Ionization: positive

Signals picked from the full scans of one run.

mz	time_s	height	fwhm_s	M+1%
691.649	1026	6.3e1	3	-
527.520	1026	6.1e1	9	-
215.123	1026	4.4e1	7	-
493.429	1026	1.4e2	10	-
629.541	1026	1.2e2	3	-
379.296	1026	1.1e2	32	-
641.531	1026	1.1e2	4	-
686.611	1026	1.0e2	5	-
380.320	1026	9.3e1	16	-
513.400	1026	9.2e1	8	-
475.379	1026	8.7e1	8	-
583.577	1026	8.5e1	11	-
697.586	1026	7.7e1	3	-
102.088	1026	7.2e1	13	-
500.393	1026	6.9e1	5	-
788.589	1026	6.4e1	16	-
734.723	1026	4.8e1	4	-
500.500	1026	4.5e1	5	-
791.575	1026	4.3e1	4	-
613.509	1027	1.3e2	14	-
635.598	1027	1.3e2	17	-
633.574	1027	1.3e2	5	-
516.432	1027	1.1e2	12	-
658.605	1027	1.1e2	11	-
477.394	1027	1.1e2	5	-
639.520	1027	1.0e2	9	-
415.290	1027	9.5e1	20	-
354.287	1027	7.7e1	6	-
582.458	1027	7.4e1	6	-
486.378	1027	6.8e1	3	-
667.544	1027	6.8e1	6	-
456.438	1027	5.8e1	3	-
730.539	1027	5.7e1	6	-
612.160	1027	4.8e1	7	-
384.338	1027	4.4e1	2	-
719.683	1027	4.2e1	5	-
358.257	1027	4.2e1	3	-
487.370	1027	1.2e2	9	-
489.395	1027	9.3e1	6	-
665.637	1027	7.6e1	7	-
426.390	1027	6.8e1	10	-
421.342	1027	6.7e1	8	-
383.324	1027	6.6e1	17	-
716.673	1027	6.0e1	5	-
730.683	1027	5.6e1	6	-
457.341	1027	5.4e1	5	-
557.440	1028	1.2e2	3	-
543.439	1028	1.1e2	5	-
459.332	1028	1.1e2	4	-
473.360	1028	1.0e2	11	-
417.298	1028	8.2e1	6	-
422.352	1028	7.8e1	6	-
527.514	1028	6.2e1	5	-
539.419	1028	5.4e1	3	-
621.404	1028	5.0e1	6	-
103.957	1028	3.6e1	11	-
464.407	1028	1.3e2	4	-
575.506	1028	1.3e2	10	-
459.337	1028	1.1e2	6	-
640.536	1028	1.1e2	4	-
597.487	1028	8.9e1	4	-
411.349	1028	7.3e1	22	-
395.327	1028	7.1e1	22	-
672.489	1028	6.6e1	8	-
556.560	1028	6.3e1	9	-
426.382	1028	6.0e1	5	-
458.358	1028	5.7e1	11	-
707.467	1028	5.6e1	11	-
761.543	1028	5.3e1	4	-
412.367	1028	5.3e1	4	-
561.487	1029	1.4e2	9	-
505.427	1029	1.3e2	5	-
451.384	1029	1.2e2	27	-
467.406	1029	1.2e2	4	-
447.348	1029	1.1e2	14	-
661.610	1029	1.0e2	14	-
685.572	1029	9.8e1	3	-
501.398	1029	9.5e1	12	-
380.315	1029	9.2e1	6	-
488.390	1029	8.6e1	4	-
702.663	1029	7.4e1	19	-
403.294	1029	7.3e1	13	-
688.504	1029	7.1e1	4	-
382.324	1029	5.7e1	4	-
355.290	1029	3.8e1	5	-
195.122	1029	3.1e1	5	-
463.385	1029	1.2e2	21	-
654.566	1029	1.0e2	3	-
683.556	1029	8.4e1	6	-
486.386	1029	7.9e1	6	-
527.524	1029	5.8e1	19	-
495.445	1030	1.2e2	19	-
475.383	1030	1.1e2	31	-
703.531	1030	1.0e2	4	-
746.538	1030	1.0e2	23	-
498.483	1030	1.0e2	4	-
422.365	1030	6.9e1	5	-
336.290	1030	5.7e1	7	-
485.370	1030	1.4e2	7	-
455.378	1030	1.3e2	5	-
473.354	1030	1.2e2	5	-
525.500	1030	1.2e2	5	-
678.660	1030	1.1e2	4	-
450.393	1030	1.1e2	9	-
627.514	1030	9.6e1	7	-
555.430	1030	9.3e1	7	-
568.460	1030	9.1e1	9	-
652.546	1030	6.7e1	7	-
716.523	1030	6.7e1	5	-
431.320	1030	4.4e1	7	-
432.345	1030	4.0e1	5	-
149.023	1030	3.3e1	4	-
464.399	1031	1.3e2	5	-
481.429	1031	1.2e2	6	-
502.420	1031	8.8e1	10	-
448.369	1031	7.6e1	21	-
368.299	1031	6.0e1	4	-
734.710	1031	4.7e1	3	-
553.529	1032	1.3e2	25	-
539.509	1032	1.3e2	20	-
443.325	1032	1.0e2	31	-
643.554	1032	1.0e2	9	-
470.451	1032	7.9e1	11	-
697.575	1032	7.6e1	5	-
625.503	1032	6.9e1	4	-
749.538	1032	6.8e1	3	-
392.295	1032	6.4e1	4	-
619.421	1032	6.4e1	7	-
409.342	1032	5.8e1	9	-
182.189	1032	4.3e1	15	-
680.463	1032	1.2e2	7	-
731.472	1032	1.1e2	7	74
449.370	1032	1.1e2	14	-
394.330	1032	9.3e1	52	-
685.414	1032	8.9e1	5	-
651.635	1032	8.9e1	5	-
402.282	1032	6.3e1	18	-
229.138	1032	4.6e1	7	-
758.558	1032	3.9e1	7	-
844.643	1032	3.7e1	4	-
544.460	1033	1.3e2	22	-
731.481	1033	1.3e2	6	63
668.593	1033	1.1e2	9	-
688.517	1033	7.1e1	6	-
677.639	1033	6.9e1	6	-
724.630	1033	6.3e1	4	-
512.500	1033	1.4e2	13	-
658.602	1033	1.3e2	8	-
450.388	1033	1.2e2	37	-
543.436	1033	1.2e2	16	-
527.416	1033	1.2e2	19	-
685.428	1033	1.1e2	3	-
623.606	1033	1.0e2	16	-
415.294	1033	9.5e1	6	-
554.437	1033	7.9e1	4	-
639.513	1033	7.6e1	7	-
456.435	1033	6.8e1	9	-
660.475	1033	5.5e1	9	-
479.414	1034	1.1e2	6	-
705.506	1034	6.6e1	3	-
675.508	1034	5.9e1	6	-
354.283	1034	5.9e1	13	-
810.659	1034	5.2e1	6	-
322.288	1034	4.4e1	10	-
418.323	1034	3.5e1	6	-
516.428	1034	1.1e2	16	-
380.319	1034	9.2e1	5	-
422.360	1034	8.2e1	7	-
514.417	1034	7.5e1	3	-
672.510	1034	6.6e1	3	-
711.601	1034	6.6e1	7	-
661.471	1034	6.2e1	5	-
749.517	1034	5.9e1	3	-
472.375	1034	5.7e1	9	-
402.288	1034	5.2e1	7	-
544.468	1035	1.2e2	5	-
649.611	1035	1.2e2	10	-
369.311	1035	4.5e1	4	-
557.449	1035	1.2e2	5	-
585.481	1035	1.1e2	5	-
598.502	1035	1.1e2	5	-
543.431	1035	1.1e2	8	-
420.329	1035	9.6e1	12	-
744.550	1035	7.7e1	7	-
577.380	1035	5.5e1	4	-
536.149	1035	5.3e1	5	-
621.391	1035	3.8e1	10	-
540.422	1036	9.6e1	12	-
541.428	1036	8.4e1	2	-
611.501	1036	8.3e1	4	-
371.270	1036	7.4e1	9	-
707.473	1036	6.8e1	10	-
790.572	1036	6.7e1	9	-
432.347	1036	4.2e1	4	-
581.558	1036	1.3e2	26	-
685.574	1036	9.3e1	5	-
553.439	1036	7.0e1	4	-
511.371	1036	5.0e1	4	-
382.320	1036	4.7e1	4	-
385.285	1036	4.2e1	6	-
